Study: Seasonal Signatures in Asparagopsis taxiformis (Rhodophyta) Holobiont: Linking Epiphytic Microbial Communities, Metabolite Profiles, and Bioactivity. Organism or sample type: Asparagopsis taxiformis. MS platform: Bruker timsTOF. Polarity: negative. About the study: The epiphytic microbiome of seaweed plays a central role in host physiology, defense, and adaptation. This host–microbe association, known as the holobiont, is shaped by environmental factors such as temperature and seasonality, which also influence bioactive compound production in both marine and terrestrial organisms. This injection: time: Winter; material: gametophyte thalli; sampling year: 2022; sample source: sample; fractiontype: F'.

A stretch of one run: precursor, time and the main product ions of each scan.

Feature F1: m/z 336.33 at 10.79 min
strong (>30%): 336.33

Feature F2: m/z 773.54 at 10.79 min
strong (>30%): 227.20 255.23 253.22 254.22 281.25 126.91 463.29
medium (5-30%): 282.25 727.53 256.24

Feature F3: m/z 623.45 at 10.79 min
strong (>30%): 623.45 171.14 363.18 125.02 137.02 533.35 126.90 536.38 319.19 364.18

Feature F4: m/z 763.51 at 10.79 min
strong (>30%): 126.91 161.10 701.54 116.93 763.51
medium (5-30%): 118.93 329.29 763.49 116.94 255.23

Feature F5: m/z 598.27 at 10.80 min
strong (>30%): 533.35 534.36
medium (5-30%): 535.35 536.36

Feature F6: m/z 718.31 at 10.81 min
strong (>30%): 312.29
medium (5-30%): 313.29

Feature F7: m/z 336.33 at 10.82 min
strong (>30%): 336.33
medium (5-30%): 182.47

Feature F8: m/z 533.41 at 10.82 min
strong (>30%): 473.38 474.39
medium (5-30%): 475.39 533.35

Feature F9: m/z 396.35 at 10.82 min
strong (>30%): 336.33

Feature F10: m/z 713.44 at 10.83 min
strong (>30%): 713.44
medium (5-30%): 311.07 126.90 364.12 326.08 312.08

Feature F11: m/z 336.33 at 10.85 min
strong (>30%): 336.33

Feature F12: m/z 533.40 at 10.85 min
strong (>30%): 473.38 474.39
medium (5-30%): 533.35 475.39

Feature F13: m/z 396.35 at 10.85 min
strong (>30%): 336.33

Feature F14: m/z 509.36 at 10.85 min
strong (>30%): 433.27 509.25 126.91

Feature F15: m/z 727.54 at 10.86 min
strong (>30%): 253.22 255.23 680.62 227.20 281.25
medium (5-30%): 669.60 254.22 681.62 725.44 491.32

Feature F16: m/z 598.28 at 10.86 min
strong (>30%): 533.35 534.35
medium (5-30%): 535.34 116.93 494.26 125.10 163.10 214.84 227.20

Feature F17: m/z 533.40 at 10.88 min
strong (>30%): 473.39 474.39
medium (5-30%): 475.39 533.35
weak (<5%): 219.09

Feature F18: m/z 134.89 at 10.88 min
strong (>30%): 134.89
medium (5-30%): 100.93

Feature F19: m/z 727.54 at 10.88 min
strong (>30%): 253.22 255.23 281.25 680.62
medium (5-30%): 116.93 669.59 669.61 227.20 695.39 256.23

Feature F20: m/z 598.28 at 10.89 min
strong (>30%): 533.35 534.36
medium (5-30%): 116.93 535.35 535.35 443.28

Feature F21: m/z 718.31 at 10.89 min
strong (>30%): 312.29
medium (5-30%): 313.29

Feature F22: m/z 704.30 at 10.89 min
strong (>30%): 642.58 643.57
medium (5-30%): 312.29 641.57 644.59 644.57
weak (<5%): 256.26 228.21 313.30 300.26

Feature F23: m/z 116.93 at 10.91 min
strong (>30%): 116.93
medium (5-30%): 100.93

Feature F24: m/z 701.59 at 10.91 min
strong (>30%): 641.57 642.58
medium (5-30%): 643.58 312.29

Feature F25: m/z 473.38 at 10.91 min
strong (>30%): 473.38
medium (5-30%): 457.35 387.28
weak (<5%): 310.51

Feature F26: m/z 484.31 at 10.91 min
strong (>30%): 255.24

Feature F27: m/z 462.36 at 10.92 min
strong (>30%): 166.05 112.04 184.06 462.36 462.35
medium (5-30%): 126.91

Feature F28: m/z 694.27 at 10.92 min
strong (>30%): 116.93 647.51 650.40

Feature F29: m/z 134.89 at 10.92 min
strong (>30%): 134.90
medium (5-30%): 100.93

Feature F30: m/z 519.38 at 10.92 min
strong (>30%): 473.38 474.39
medium (5-30%): 475.39 329.28 476.36
